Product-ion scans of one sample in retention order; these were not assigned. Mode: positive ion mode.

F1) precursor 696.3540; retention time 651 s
mz  height
680.089  43
674.844  84
674.351  30
667.900  29
666.372  39
666.355  30
614.997  36
609.154  41
584.342  29
569.180  41
524.288  46
508.225  40
500.122  39
477.310  41
463.879  33
455.686  36
379.165  26
329.185  27
313.185  27
299.195  99
259.102  39
245.172  43
245.105  29
221.138  39
184.072  26
155.101  30
130.068  36
105.074  100

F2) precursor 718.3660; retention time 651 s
mz  height
718.374  100
700.395  5
696.341  3
695.814  3
695.311  3
677.429  5
677.314  3
674.333  3
667.349  3
660.120  3
619.045  2
605.020  3
589.011  5
547.350  4
536.492  4
519.292  4
518.826  3
510.061  3
505.282  5
406.000  3
393.278  4
387.191  3
385.182  2
307.211  3
290.171  3
207.074  4
133.090  3
100.112  3

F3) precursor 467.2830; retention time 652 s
mz  height
431.353  1
386.182  16
385.179  100

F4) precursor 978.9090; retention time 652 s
mz  height
978.899  100
963.861  1
911.630  1
711.280  1
631.643  1
247.148  1

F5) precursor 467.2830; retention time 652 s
mz  height
386.183  24
385.178  100
89.063  1

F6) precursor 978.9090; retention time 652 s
mz  height
978.897  100
367.142  1

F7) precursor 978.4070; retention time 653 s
mz  height
978.898  100
978.527  1
978.399  82

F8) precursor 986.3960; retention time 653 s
mz  height
986.386  100
980.178  1
977.425  2
967.611  1
967.455  1
965.370  1
831.014  1
814.817  2
812.910  1
747.382  1
744.701  3
722.926  1
711.299  2
642.706  1
641.214  1
622.706  1
607.277  3
586.247  1
550.339  1
522.251  1
519.223  1
511.186  1
413.174  1
367.143  1
367.128  1
309.189  1
241.113  2
191.071  2

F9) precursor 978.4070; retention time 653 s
mz  height
978.898  100
978.397  74

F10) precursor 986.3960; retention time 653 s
mz  height
986.381  100
978.490  1
950.330  1
939.929  1
904.274  1
903.662  1
894.165  1
890.452  1
877.749  1
875.941  1
857.327  2
853.873  1
814.340  1
718.408  1
710.601  1
595.169  1
555.160  1
413.176  1
364.175  1
359.149  1
246.143  1
223.101  1
113.102  2

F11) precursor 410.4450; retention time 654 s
mz  height
408.279  59
384.216  22
379.328  25
370.229  48
369.221  21
369.136  21
368.382  19
364.359  27
357.289  31
328.232  27
322.218  33
307.187  19
303.288  100
277.180  20
253.162  25
243.287  19
242.285  38
229.926  45
218.143  17
214.255  41
214.243  35
157.013  21
153.127  34
143.078  18
131.089  18
119.085  39
115.964  17
95.088  19

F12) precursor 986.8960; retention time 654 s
mz  height
986.885  100
970.192  3
965.897  4
965.548  4
959.106  4
947.258  4
946.766  3
934.349  5
902.556  4
869.148  4
867.445  4
840.158  3
771.781  4
760.930  4
738.336  3
721.257  4
717.474  3
688.386  6
645.667  3
620.443  8
584.695  3
570.700  5
534.290  3
507.124  3
453.190  4
328.146  5
269.738  4
184.084  3

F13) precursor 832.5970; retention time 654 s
mz  height
832.588  53
811.889  7
793.098  6
750.204  7
699.182  8
617.229  5
581.377  7
550.158  6
415.047  5
386.697  9
368.234  5
356.069  9
333.221  6
281.113  6
279.229  5
275.194  8
275.182  25
234.191  15
218.154  8
217.184  5
217.144  16
217.131  5
207.041  6
185.033  7
175.136  5
117.091  9
101.061  100
101.054  27

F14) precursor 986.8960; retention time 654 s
mz  height
986.889  100
975.469  3
966.824  4
943.234  4
901.829  4
888.363  6
862.995  4
826.080  4
812.253  3
797.331  6
720.500  4
705.253  3
679.469  4
664.897  3
609.318  4
449.333  11

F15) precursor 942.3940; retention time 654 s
mz  height
942.388  100
902.132  1
798.338  1
770.824  1
751.817  1
636.479  1
620.151  1
385.167  1
281.100  1

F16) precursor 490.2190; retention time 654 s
mz  height
455.334  47
450.162  39
449.317  33
446.195  30
445.233  72
420.471  32
408.348  28
408.273  35
391.308  28
391.215  35
376.366  38
369.127  32
367.339  38
366.178  28
363.194  100
363.177  35
361.763  30
336.279  52
300.102  54
291.195  33
289.206  28
271.141  33
200.100  33
197.907  39
159.825  35
120.966  33
105.068  33
88.076  49

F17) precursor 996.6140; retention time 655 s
mz  height
996.617  100
980.596  7
979.582  31
979.535  10
956.988  6
895.760  5
878.230  10
865.353  7
864.440  4
845.810  7
729.884  4
568.340  9
566.475  5
545.111  12
477.282  7
441.267  6
398.254  5
385.236  4
373.217  7
353.226  4
329.187  11
309.188  9
267.183  4
251.154  7
135.083  8
133.095  15
133.086  10
131.094  4

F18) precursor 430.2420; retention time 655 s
mz  height
413.309  41
390.200  52
390.147  48
389.243  100
389.194  46
371.332  41
371.224  61
322.188  41
299.099  44
295.229  39
291.175  72
290.183  89
267.068  39
262.085  44
255.134  44
221.168  54
215.171  54
204.831  44
199.196  41
183.117  76
179.970  41
153.076  39
105.063  50
92.056  57
91.052  46
83.091  67

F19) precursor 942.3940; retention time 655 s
mz  height
942.388  100
934.536  1
933.908  1
930.536  1
919.820  1
874.667  1
871.435  1
856.359  1
840.461  1
828.634  1
771.783  1
754.735  1
697.504  1
655.075  1
639.258  1
554.237  1
539.208  1
495.587  1

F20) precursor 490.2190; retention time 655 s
mz  height
455.343  33
451.313  33
450.310  33
449.234  64
446.316  33
437.306  40
429.216  31
427.487  33
423.242  48
415.305  50
409.069  41
408.843  48
407.185  31
404.213  35
378.286  45
367.783  60
363.188  100
363.180  45
363.161  33
318.210  55
312.222  33
277.134  40
250.180  57
213.143  31
211.096  57

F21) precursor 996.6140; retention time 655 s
mz  height
996.627  100
980.580  39
953.923  9
938.447  8
876.520  9
875.521  21
873.286  14
857.514  10
821.478  8
811.303  10
787.474  10
722.180  10
699.914  11
698.424  9
698.401  9
596.355  12
564.324  10
543.175  9
456.369  8
406.068  12
386.181  12
353.228  15
330.204  18
329.193  67
177.117  17
175.097  10
135.081  61
133.087  35

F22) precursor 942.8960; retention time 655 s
mz  height
942.886  100
921.371  1
903.263  3
902.698  1
900.385  1
885.675  1
883.106  2
871.458  1
867.359  3
856.845  1
856.362  4
829.375  1
810.932  3
788.381  1
770.330  4
743.296  1
708.279  1
690.858  3
673.308  1
661.423  1
656.446  3
619.863  1
597.128  1
467.212  1
459.272  2
384.149  2
367.147  1
305.231  1

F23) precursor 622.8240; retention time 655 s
mz  height
619.618  48
605.170  59
583.344  59
582.210  76
573.314  43
569.272  48
551.311  43
541.315  76
533.341  63
533.319  98
524.096  54
505.328  41
495.224  52
489.821  46
483.426  52
452.843  52
443.369  50
428.208  61
385.175  43
342.339  61
329.990  100
271.158  61
261.104  54
261.053  61
257.121  54
247.126  98
139.152  48
100.115  67

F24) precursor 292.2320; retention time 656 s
mz  height
278.104  58
277.184  48
277.090  100
264.083  32
263.077  54
262.071  19
261.078  27
249.161  18
248.201  21
243.025  32
235.132  19
233.037  16
214.126  22
211.150  41
210.138  21
208.124  28
197.190  43
191.091  17
183.119  27
164.870  24
163.148  16
161.144  60
154.119  16
123.080  23
121.102  38
118.067  16
114.094  47
109.103  17

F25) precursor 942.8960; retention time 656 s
mz  height
942.897  100
931.850  7
925.413  2
908.291  2
886.089  7
871.537  2
861.258  2
814.332  2
813.318  3
805.790  3
761.837  3
761.492  3
749.359  4
744.548  2
730.402  6
718.622  2
716.247  2
705.093  3
628.201  2
605.431  2
549.549  3
532.943  8
531.098  2
526.958  2
412.033  2
386.185  2
373.181  3
282.113  2

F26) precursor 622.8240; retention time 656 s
mz  height
618.015  50
606.388  34
605.446  100
604.385  36
601.352  68
587.339  55
583.323  39
582.287  34
562.784  41
510.290  45
505.404  32
466.200  52
446.256  36
440.245  32
423.215  36
407.076  63
386.171  36
385.167  48
384.180  36
354.826  39
327.339  37
311.178  39
305.246  36
199.117  46
165.098  34
153.120  34
115.076  77
107.970  36

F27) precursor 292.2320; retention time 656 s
mz  height
281.020  25
278.093  25
277.190  18
277.094  100
277.082  26
276.096  19
263.086  47
252.972  26
252.046  18
251.219  17
250.973  42
250.162  21
248.062  20
237.152  20
236.136  17
236.058  29
235.061  18
223.139  34
208.949  20
208.119  37
196.127  24
193.096  21
191.179  16
131.090  19
120.034  22
95.088  21
95.053  20
91.054  24

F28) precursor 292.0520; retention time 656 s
mz  height
278.099  68
277.184  54
277.093  83
277.079  28
263.171  24
263.078  100
263.008  29
252.050  24
251.044  32
250.961  44
250.150  24
249.151  32
249.133  26
247.146  33
247.122  25
242.034  26
235.135  87
234.132  37
214.947  40
211.171  27
210.192  24
208.014  24
165.128  43
139.006  25
119.085  27
105.070  32
81.071  26
72.046  36

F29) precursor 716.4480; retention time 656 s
mz  height
716.458  100
699.400  4
698.535  3
681.203  4
675.357  4
674.953  3
658.381  8
657.374  8
637.403  3
622.844  3
617.041  5
607.316  5
604.061  4
574.296  6
506.015  3
503.181  3
446.134  3
427.323  2
385.170  3
380.146  3
365.352  7
357.230  4
328.211  3
283.166  3
240.105  3
221.135  3
177.109  3
176.135  2

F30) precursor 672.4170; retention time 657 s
mz  height
660.783  44
655.501  39
655.401  42
655.236  42
650.403  32
627.861  29
627.152  33
594.718  38
593.330  65
586.281  100
555.238  29
547.331  49
504.769  35
486.968  33
483.732  62
477.279  30
464.274  35
385.181  65
375.300  29
343.220  29
311.686  30
305.136  35
225.138  36
175.133  38
123.116  29
89.060  35
87.067  32
78.045  36

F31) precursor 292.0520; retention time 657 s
mz  height
278.194  28
278.110  100
277.093  85
276.094  23
266.973  33
264.082  37
263.077  67
251.048  26
250.994  23
250.970  53
250.159  23
243.030  49
242.899  19
235.150  33
235.002  28
233.033  19
210.095  19
209.065  20
208.112  19
204.136  30
197.137  28
165.087  20
149.024  27
133.099  22
122.097  22
121.104  39
118.076  27
110.062  20

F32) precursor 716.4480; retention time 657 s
mz  height
716.446  100
656.925  3
634.770  3
612.374  5
608.760  4
604.290  4
586.704  3
582.496  3
582.455  3
582.371  3
533.663  3
531.290  3
511.267  3
508.256  3
453.262  3
447.142  3
428.817  3
401.175  3
385.182  3
295.173  3
280.244  3
271.272  6
177.110  3
173.132  3
133.084  6
132.160  3
103.041  5
90.063  3

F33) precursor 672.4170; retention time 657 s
mz  height
653.367  56
632.320  87
626.278  76
615.825  59
614.881  39
601.724  39
600.444  44
591.206  91
579.217  59
564.417  39
562.675  46
562.211  39
552.779  48
548.894  44
543.110  52
519.228  41
510.151  43
470.143  85
443.130  54
362.358  63
317.153  48
291.198  54
222.124  72
199.125  37
177.117  52
175.133  57
133.096  46
97.066  100

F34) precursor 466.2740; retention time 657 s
mz  height
422.219  2
416.766  2
403.285  2
386.186  1
385.179  100
384.245  1
382.209  2
321.108  1
225.012  2
198.060  1

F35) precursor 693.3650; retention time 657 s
mz  height
693.371  100
680.452  2
676.439  2
666.404  4
651.406  2
648.113  3
612.841  2
606.045  2
595.485  2
593.015  2
560.701  5
559.206  2
531.648  2
492.233  2
441.212  2
427.157  2
410.800  3
395.112  2
386.183  3
385.175  3
384.268  5
372.155  2
313.202  3
302.167  2
248.182  2
184.075  19
184.064  4
87.043  3

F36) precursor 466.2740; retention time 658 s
mz  height
423.241  1
398.775  1
395.209  1
386.186  2
385.178  100
337.873  1
310.021  1
291.203  1
283.108  1
269.142  1
255.229  3
113.058  1

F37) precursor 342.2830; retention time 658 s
mz  height
342.282  100
325.278  24
325.112  26
324.994  19
324.223  18
310.179  41
310.076  19
302.260  19
302.078  19
301.075  38
299.259  18
299.190  27
281.098  25
275.157  19
257.223  48
257.051  19
250.078  22
243.208  25
239.144  19
225.077  23
214.177  18
199.047  20
198.145  22
197.048  18
191.054  24
174.020  29
173.075  18
116.078  44

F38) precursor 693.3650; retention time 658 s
mz  height
676.485  37
674.820  40
646.742  32
622.122  28
617.586  19
613.313  32
607.035  27
576.073  20
574.338  37
526.174  31
521.623  20
519.318  57
512.761  19
482.874  38
469.226  37
402.151  44
397.190  19
383.060  32
373.081  19
350.138  24
338.199  20
333.035  18
331.170  18
314.112  20
196.865  19
191.085  18
184.069  100
140.069  18

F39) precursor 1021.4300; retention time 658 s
mz  height
1021.417  100
1014.687  1
977.039  1
969.868  1
926.905  3
915.493  1
909.316  1
883.344  1
871.298  1
852.321  1
844.969  1
830.417  1
797.831  1
786.488  1
763.318  2
759.763  1
747.053  1
741.043  1
706.097  1
693.509  1
645.652  1
639.397  1
611.485  1
345.151  1
283.108  1
271.259  1
269.099  1
184.070  1

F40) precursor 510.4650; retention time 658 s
mz  height
499.987  7
474.362  11
469.221  8
405.866  9
386.199  10
385.192  18
385.176  40
366.095  10
309.283  8
285.133  9
282.256  29
281.257  24
281.247  28
276.163  12
274.279  20
257.285  13
257.267  27
256.274  44
256.262  100
255.231  18
228.235  14
193.065  8
190.930  9
141.081  10
123.124  13
121.105  13
115.080  9
79.056  8

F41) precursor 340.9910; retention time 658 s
mz  height
335.888  12
324.177  12
324.099  57
301.255  21
301.083  100
301.062  11
298.995  12
297.254  14
286.247  12
283.057  13
282.073  18
282.059  12
268.018  12
267.118  12
266.016  12
241.101  23
236.102  11
217.146  12
201.154  20
197.071  11
173.134  11
166.059  11
162.078  42
147.081  14
139.011  38
122.066  13
111.117  11
80.050  13

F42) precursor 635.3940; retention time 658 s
mz  height
635.404  100
617.375  5
594.216  4
589.025  6
567.678  5
561.249  5
538.597  12
517.129  4
466.732  6
456.370  5
455.401  5
441.234  7
433.273  5
405.242  4
392.238  5
383.190  6
381.110  5
368.152  11
355.264  6
335.087  6
299.190  7
253.200  5
251.157  5
240.149  4
163.116  4
144.021  7
124.072  4
117.094  6

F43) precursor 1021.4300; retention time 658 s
mz  height
1021.417  100
1017.515  1
574.313  1

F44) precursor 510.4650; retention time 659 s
mz  height
493.391  6
492.347  5
464.296  6
448.299  6
422.225  7
385.182  37
357.170  7
309.281  9
281.254  10
266.950  6
256.286  6
256.265  100
255.240  9
255.131  6
220.179  6
219.202  5
218.147  5
207.017  8
199.185  9
191.174  6
155.117  8
145.104  6
137.026  7
121.100  10
119.081  7
95.090  7
90.067  11
73.031  7

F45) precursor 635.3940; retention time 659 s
mz  height
624.342  49
617.517  45
600.356  37
595.056  51
587.342  59
579.241  41
566.707  39
553.316  37
541.728  39
526.692  43
509.115  39
504.331  37
497.963  39
482.670  67
481.262  39
478.288  39
476.229  41
449.202  41
386.177  98
367.948  100
323.038  35
321.190  47
310.689  55
269.139  41
249.149  35
229.102  39
168.145  47
95.050  51

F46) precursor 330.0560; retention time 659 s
mz  height
314.204  4
314.117  3
302.115  5
284.234  3
275.046  17
275.034  11
274.047  18
274.034  100
248.971  5
246.217  4
241.062  3
215.146  3
214.056  8
201.131  6
166.996  3
166.986  23
166.147  4
163.114  6
136.120  3
136.106  4
136.031  3
135.084  6
124.083  7
123.078  8
122.107  5
122.066  3
111.026  3
105.070  9

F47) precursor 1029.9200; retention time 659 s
mz  height
1011.326  27
1010.935  25
1002.510  29
998.513  49
987.397  29
960.503  25
947.141  29
943.919  25
922.163  27
906.709  34
901.335  34
900.846  24
896.945  27
891.329  27
889.244  25
854.849  100
809.938  27
725.883  38
680.377  25
672.416  34
648.402  25
539.216  30
496.824  34
414.176  37
352.984  32
327.146  24
306.266  35
297.064  23

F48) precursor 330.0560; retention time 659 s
mz  height
289.273  5
275.053  3
275.039  21
274.036  100
242.118  4
217.187  5
216.179  3
215.187  3
208.116  3
167.993  3
166.991  7
166.985  8
165.974  6
164.123  3
163.135  3
163.111  10
149.105  4
149.097  5
149.047  4
147.093  3
139.016  4
135.079  8
130.073  4
123.080  10
123.021  3
121.066  5
119.084  5
109.096  3

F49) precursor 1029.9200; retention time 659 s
mz  height
1022.544  70
996.076  55
982.784  52
964.543  72
933.207  83
904.203  48
901.339  50
886.544  60
863.247  70
857.345  70
835.607  52
827.894  72
818.915  50
810.767  85
804.290  58
771.770  52
691.200  45
668.338  60
650.427  60
648.649  58
644.401  77
640.510  60
579.485  100
513.252  52
494.246  50
399.162  65
339.240  45
203.108  45

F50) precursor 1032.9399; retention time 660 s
mz  height
1013.862  36
1004.265  100
992.507  41
959.106  36
949.235  36
945.410  39
921.514  54
919.159  75
904.368  91
903.850  43
861.841  34
843.302  100
840.844  38
819.299  36
758.382  36
704.909  55
648.227  70
647.233  50
645.239  32
642.187  32
639.280  39
607.392  38
502.273  41
461.256  34
432.179  34
389.132  34
217.047  63
63.013  82

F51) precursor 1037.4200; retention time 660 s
mz  height
1024.881  76
1009.385  68
995.920  49
969.703  44
948.344  66
947.224  98
908.305  51
905.398  44
903.403  51
870.377  51
864.299  66
839.452  56
803.900  85
768.912  51
751.743  54
698.337  100
595.615  44
443.268  49
381.278  51
173.125  61
135.087  49

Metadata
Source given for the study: cover crops
Study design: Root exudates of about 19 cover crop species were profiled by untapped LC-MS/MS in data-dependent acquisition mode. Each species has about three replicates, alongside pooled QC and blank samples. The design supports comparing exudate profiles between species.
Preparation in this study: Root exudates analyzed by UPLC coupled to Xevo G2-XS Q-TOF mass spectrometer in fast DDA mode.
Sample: material: root exudate
Project: CoverCrop RootExudates LCMS/MS DDA
